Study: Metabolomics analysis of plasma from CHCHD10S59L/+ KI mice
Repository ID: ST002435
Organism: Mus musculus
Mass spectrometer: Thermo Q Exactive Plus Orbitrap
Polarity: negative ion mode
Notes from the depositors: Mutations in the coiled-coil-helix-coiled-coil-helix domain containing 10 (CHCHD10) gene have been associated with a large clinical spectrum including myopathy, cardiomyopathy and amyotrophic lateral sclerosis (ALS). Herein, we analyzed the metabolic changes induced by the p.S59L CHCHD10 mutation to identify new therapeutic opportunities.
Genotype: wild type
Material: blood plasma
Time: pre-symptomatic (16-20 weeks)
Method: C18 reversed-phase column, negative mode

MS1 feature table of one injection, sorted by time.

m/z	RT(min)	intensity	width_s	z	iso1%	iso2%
258.135	8.09	5.9e5	3	1	17	-
187.051	8.09	2.1e5	3	-	-	-
149.024	8.10	2.9e5	7	1	11	-
226.070	8.11	5.1e5	4	1	10	-
118.926	8.11	2.8e5	2	-	-	-
273.128	8.12	3.8e5	3	1	13	-
61.987	8.12	3.0e5	16	-	-	-
110.975	8.13	2.9e5	10	-	-	-
118.926	8.14	3.0e5	2	-	-	-
279.990	8.15	4.2e5	9	-	-	-
249.088	8.15	3.1e5	3	1	15	-
111.044	8.16	3.4e5	4	-	-	-
213.998	8.17	3.6e5	9	1	11	-
280.123	8.18	2.6e5	20	1	16	-
215.092	8.18	2.4e5	9	1	14	-
260.151	8.18	2.0e5	3	1	19	-
319.113	8.19	4.2e5	3	1	19	-
118.926	8.20	3.1e5	3	-	-	-
287.125	8.20	3.0e5	4	-	-	-
144.923	8.21	1.0e6	12	-	-	-
216.124	8.22	1.3e6	5	1	11	-
339.166	8.22	2.8e5	4	-	-	-
283.119	8.22	2.1e5	4	1	18	-
255.088	8.23	5.4e5	5	1	14	-
296.118	8.23	1.9e5	5	1	18	-
228.124	8.25	2.5e5	3	1	16	-
214.108	8.28	4.6e5	4	1	16	-
361.106	8.28	4.2e5	4	1	14	-
174.055	8.29	2.3e5	3	-	-	-
192.928	8.29	1.8e5	198	-	-	-
307.097	8.30	2.0e5	12	-	-	-
118.926	8.30	2.9e5	5	-	-	-
258.135	8.31	2.3e5	4	1	15	-
257.151	8.31	2.5e5	3	1	15	-
710.817	8.31	2.4e5	3	2	72	-
111.044	8.33	2.9e5	5	-	-	-
61.987	8.33	3.1e5	13	-	-	-
137.023	8.33	2.1e5	27	-	-	-
117.918	8.34	3.7e5	65	-	-	-
132.922	8.34	3.5e5	69	-	-	-
157.011	8.34	2.3e5	121	-	-	-
240.135	8.34	3.4e5	3	1	16	-
118.926	8.35	2.7e5	3	-	-	-
171.066	8.36	2.8e5	5	1	12	-
309.108	8.36	2.5e5	3	1	13	-
127.075	8.36	2.5e5	5	-	-	-
198.113	8.37	8.6e5	3	1	12	-
363.120	8.38	1.3e6	3	1	20	3
118.926	8.38	2.9e5	2	-	-	-
385.102	8.38	2.1e5	3	1	27	-
660.293	8.38	1.9e5	3	2	81	-
398.102	8.38	5.8e5	4	1	21	33
227.092	8.41	1.9e5	8	-	-	-
129.055	8.41	7.7e5	7	1	8	-
118.926	8.41	2.9e5	2	-	-	-
283.083	8.43	2.2e5	4	1	17	-
315.049	8.43	5.3e5	3	1	13	9
347.129	8.43	2.4e5	3	-	-	-
169.050	8.44	4.4e5	4	1	10	-
118.926	8.44	2.8e5	2	-	-	-
829.846	8.45	1.3e6	3	2	75	-
138.019	8.45	6.3e5	4	1	8	-
840.837	8.45	3.2e5	3	2	86	-
837.829	8.45	2.3e5	3	2	81	-
845.311	8.45	1.8e5	3	2	90	-
215.092	8.47	3.5e5	5	1	15	-
118.926	8.48	2.9e5	3	-	-	-
215.103	8.48	2.4e5	6	-	-	-
348.088	8.50	7.5e5	4	1	14	4
215.002	8.50	4.8e5	5	1	9	7
370.070	8.50	3.3e5	4	1	14	-
203.092	8.52	6.2e5	7	1	12	-
260.054	8.52	4.1e5	4	1	12	-
61.987	8.52	3.0e5	2	-	-	-
160.976	8.52	2.7e5	55	-	-	-
158.978	8.54	3.5e5	125	1	14	-
99.925	8.54	1.1e6	79	-	-	-
242.944	8.54	6.3e5	56	-	-	-
146.960	8.54	4.1e5	31	-	-	-
240.085	8.54	3.7e5	3	1	11	-
130.086	8.54	3.6e5	3	1	8	-
248.961	8.54	3.4e5	35	-	-	-
219.030	8.54	2.7e5	7	-	-	-
177.956	8.54	2.3e5	119	-	-	-
412.118	8.55	4.2e5	5	1	26	33
146.960	8.56	3.9e5	3	-	-	-
118.926	8.56	3.1e5	6	-	-	-
240.052	8.57	3.1e5	3	1	10	-
372.193	8.57	3.0e5	3	1	26	-
117.918	8.58	3.8e5	3	-	-	-
180.972	8.58	3.5e5	48	-	-	-
187.097	8.58	5.2e5	4	1	11	-
169.050	8.58	4.4e5	5	1	10	-
283.130	8.58	4.0e5	3	1	18	-
310.932	8.58	2.4e5	37	-	-	-
240.124	8.59	4.1e5	4	1	13	-
383.193	8.59	2.0e5	3	-	-	-
429.083	8.60	8.6e5	4	1	22	5
225.077	8.60	2.2e5	3	-	-	-
119.034	8.60	4.0e5	135	-	-	-
288.145	8.60	2.6e5	3	-	-	-
384.059	8.61	3.3e5	1	-	-	-
390.076	8.61	3.2e5	2	-	-	-
315.042	8.61	3.1e5	1	-	-	-
226.108	8.62	5.6e5	3	-	-	-
323.976	8.63	4.0e5	2	-	-	-
399.118	8.63	4.0e5	2	-	-	-
345.110	8.63	3.3e5	2	-	-	-
242.104	8.63	2.5e5	6	-	-	-
110.975	8.63	2.0e5	1	-	-	-
598.303	8.63	1.2e6	3	1	36	-
302.034	8.63	6.9e5	2	-	-	-
118.926	8.63	6.5e5	4	-	-	-
185.912	8.63	5.0e5	2	-	-	-
165.055	8.63	3.7e5	6	-	-	-
97.065	8.63	3.3e5	4	-	-	-
82.717	8.63	2.5e5	2	-	-	-
411.191	8.64	8.6e5	3	-	-	-
613.267	8.64	8.5e5	3	1	56	-
169.086	8.64	7.4e5	4	-	-	-
136.891	8.64	7.1e5	3	-	-	-
319.981	8.64	4.4e5	5	-	-	-
271.092	8.64	3.7e5	4	-	-	-
131.943	8.64	3.7e5	4	-	-	-
186.444	8.64	3.6e5	4	-	-	-
276.084	8.64	3.1e5	6	-	-	-
284.004	8.64	2.7e5	2	-	-	-
185.785	8.64	2.5e5	2	-	-	-
71.012	8.64	2.2e5	4	-	-	-
204.066	8.64	1.4e6	5	-	-	-
168.102	8.64	1.4e6	4	-	-	-
270.075	8.64	1.2e6	5	-	-	-
61.987	8.64	1.2e6	3	-	-	-
659.273	8.64	1.1e6	2	1	46	-
518.157	8.64	1.0e6	5	1	26	-
800.389	8.64	9.0e5	2	1	33	-
232.119	8.64	6.9e5	2	-	-	-
217.072	8.64	6.2e5	4	-	-	-
165.019	8.64	5.4e5	3	-	-	-
666.291	8.64	5.3e5	3	-	-	-
504.178	8.64	5.0e5	3	-	-	-
323.092	8.64	4.0e5	6	-	-	-
135.894	8.64	4.0e5	3	-	-	-
525.175	8.64	3.9e5	5	-	-	-
479.178	8.64	3.9e5	3	-	-	-
299.065	8.64	3.8e5	1	-	-	-
475.160	8.64	3.3e5	2	-	-	-
58.003	8.64	2.5e5	3	-	-	-
472.152	8.64	1.0e6	4	-	-	-
114.933	8.64	1.0e6	11	-	-	-
604.320	8.64	9.4e5	4	-	-	-
186.314	8.64	5.5e5	3	-	-	-
123.080	8.64	4.4e5	3	-	-	-
672.308	8.64	3.7e5	4	-	-	-
271.131	8.64	2.9e5	3	-	-	-
616.276	8.65	5.5e5	3	-	-	-
215.111	8.65	3.3e5	3	-	-	-
246.069	8.65	9.3e5	5	-	-	-
58.004	8.65	3.9e5	3	-	-	-
464.207	8.66	7.7e5	4	-	-	-
312.060	8.66	3.0e5	3	-	-	-
740.249	8.66	2.8e5	2	-	-	-
110.975	8.66	2.5e5	2	-	-	-
185.913	8.66	4.1e5	2	-	-	-
317.075	8.66	2.6e5	3	-	-	-
298.128	8.67	3.1e5	2	-	-	-
160.040	8.67	3.1e5	3	-	-	-
129.018	8.67	1.8e5	2	-	-	-
453.176	8.67	3.9e5	2	-	-	-
473.157	8.67	3.2e5	4	-	-	-
270.067	8.68	9.6e5	6	-	-	-
321.978	8.68	6.2e5	5	-	-	-
256.106	8.68	4.5e5	5	-	-	-
531.192	8.68	4.5e5	5	-	-	-
326.032	8.68	3.6e5	5	-	-	-
323.976	8.68	2.1e5	2	-	-	-
215.009	8.68	1.9e5	2	-	-	-
331.036	8.68	1.1e6	6	-	-	-
363.063	8.68	7.6e5	5	-	-	-
180.066	8.68	4.5e5	3	-	-	-
317.057	8.68	2.4e5	2	-	-	-
377.042	8.69	1.1e6	6	-	-	-
384.060	8.69	5.1e5	3	-	-	-
315.042	8.69	3.2e5	2	-	-	-
401.182	8.69	2.9e5	3	-	-	-
399.024	8.69	2.7e5	2	-	-	-
246.039	8.69	3.0e5	3	-	-	-
390.077	8.70	4.0e5	4	-	-	-
203.092	8.70	2.3e5	5	-	-	-
276.091	8.71	1.1e6	4	1	16	-
207.051	8.71	3.8e5	219	-	-	-
167.032	8.71	3.1e5	61	-	-	-
134.864	8.71	2.1e5	15	-	-	-
601.198	8.71	7.7e5	3	2	65	-
103.919	8.72	5.8e5	41	-	-	-
227.092	8.72	5.0e5	8	-	-	-
253.029	8.72	2.5e5	4	-	-	-
153.055	8.72	1.9e5	4	-	-	-
260.151	8.72	2.7e5	4	1	19	-
177.956	8.72	2.8e5	59	-	-	-
